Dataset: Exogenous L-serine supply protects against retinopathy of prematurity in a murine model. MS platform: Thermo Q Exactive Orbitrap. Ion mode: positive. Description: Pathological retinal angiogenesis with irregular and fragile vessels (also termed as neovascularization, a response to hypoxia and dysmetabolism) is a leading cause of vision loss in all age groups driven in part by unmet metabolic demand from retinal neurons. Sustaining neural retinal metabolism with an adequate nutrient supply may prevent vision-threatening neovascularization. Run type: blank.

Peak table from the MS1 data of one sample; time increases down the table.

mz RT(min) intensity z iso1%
249.0443 12.88 8.0e3 - -
391.2829 12.88 6.0e3 - -
218.9739 12.90 2.6e4 - -
158.9120 12.90 2.1e4 - -
260.0002 12.90 1.1e4 - -
332.9148 12.90 1.1e4 - -
433.3300 12.90 9.4e3 - -
356.9511 12.90 8.4e3 - -
349.8912 12.90 8.1e3 - -
195.0870 12.90 6.9e3 - -
78.3580 12.90 6.6e3 - -
89.0349 12.90 6.6e3 - -
276.1067 12.90 6.3e3 - -
261.9632 12.90 6.3e3 - -
192.1587 12.90 6.0e3 - -
225.1953 12.90 5.7e3 - -
399.3456 12.90 5.6e3 - -
486.8572 12.90 5.6e3 - -
252.9761 12.92 2.8e4 - -
292.9408 12.92 2.5e4 - -
220.9151 12.92 2.3e4 - -
278.8608 12.92 2.0e4 - -
269.0230 12.92 1.4e4 - -
240.9050 12.92 8.3e3 - -
98.0603 12.92 7.9e3 - -
324.9172 12.92 7.7e3 - -
236.8889 12.92 7.3e3 - -
398.8098 12.92 6.8e3 - -
340.0798 12.92 6.8e3 - -
299.2570 12.92 6.5e3 - -
348.2452 12.92 6.0e3 - -
340.8640 12.92 5.7e3 - -
347.0000 12.92 5.7e3 - -
257.9314 12.94 1.6e4 - -
382.8360 12.94 9.9e3 - -
183.9645 12.94 8.0e3 - -
139.9875 12.94 6.4e3 - -
265.0025 12.94 6.3e3 - -
140.0103 12.94 5.8e3 - -
236.9844 12.94 5.7e3 - -
131.1176 12.94 5.6e3 - -
224.9873 12.96 1.0e4 - -
229.1426 12.96 8.1e3 - -
110.0601 12.96 6.9e3 - -
200.0730 12.96 6.4e3 - -
300.9561 12.99 1.5e4 - -
508.0017 12.99 7.5e3 - -
113.0346 12.99 7.1e3 - -
114.1115 12.99 6.9e3 - -
396.8686 12.99 6.1e3 - -
316.9505 12.99 5.9e3 - -
164.9200 13.01 3.5e4 - -
138.0658 13.01 5.5e3 - -
283.9565 13.03 1.9e4 - -
136.1024 13.03 1.5e4 - -
261.0360 13.03 9.8e3 - -
180.8938 13.03 8.5e3 - -
299.9307 13.03 6.9e3 - -
124.1119 13.03 6.8e3 - -
132.0653 13.03 6.1e3 - -
318.9665 13.06 1.4e4 - -
262.8963 13.06 7.2e3 - -
153.0905 13.06 7.2e3 - -
157.0733 13.06 6.2e3 - -
118.0499 13.06 6.2e3 - -
316.2834 13.06 5.9e3 - -
182.0806 13.06 5.8e3 - -
150.0545 13.06 5.6e3 - -
179.9816 13.08 1.2e4 - -
308.0899 13.08 1.1e4 - -
176.0911 13.08 6.5e3 - -
250.0853 13.08 6.4e3 - -
252.9962 13.08 6.2e3 - -
174.1119 13.08 5.8e3 - -
321.9507 13.10 2.4e4 - -
283.0443 13.10 2.4e4 - -
365.1042 13.10 1.8e4 - -
345.9871 13.10 9.0e3 - -
343.9326 13.10 8.8e3 - -
381.9175 13.10 7.1e3 - -
150.1120 13.10 6.9e3 - -
171.0871 13.10 6.4e3 - -
244.0391 13.12 2.9e4 - -
120.9661 13.12 2.8e4 - -
343.0110 13.12 2.4e4 - -
305.0263 13.12 1.8e4 - -
364.9929 13.12 1.5e4 - -
299.9688 13.12 1.4e4 - -
115.0866 13.12 1.3e4 - -
201.9634 13.12 1.1e4 - -
220.9990 13.12 1.1e4 - -
263.9666 13.12 7.7e3 - -
423.8988 13.12 5.8e3 - -
108.0557 13.12 5.5e3 - -
297.9800 13.15 1.3e4 - -
290.1448 13.15 9.7e3 - -
185.1162 13.15 8.7e3 - -
171.0991 13.15 5.9e3 - -
212.1637 13.15 5.8e3 - -
87.0557 13.15 5.6e3 - -
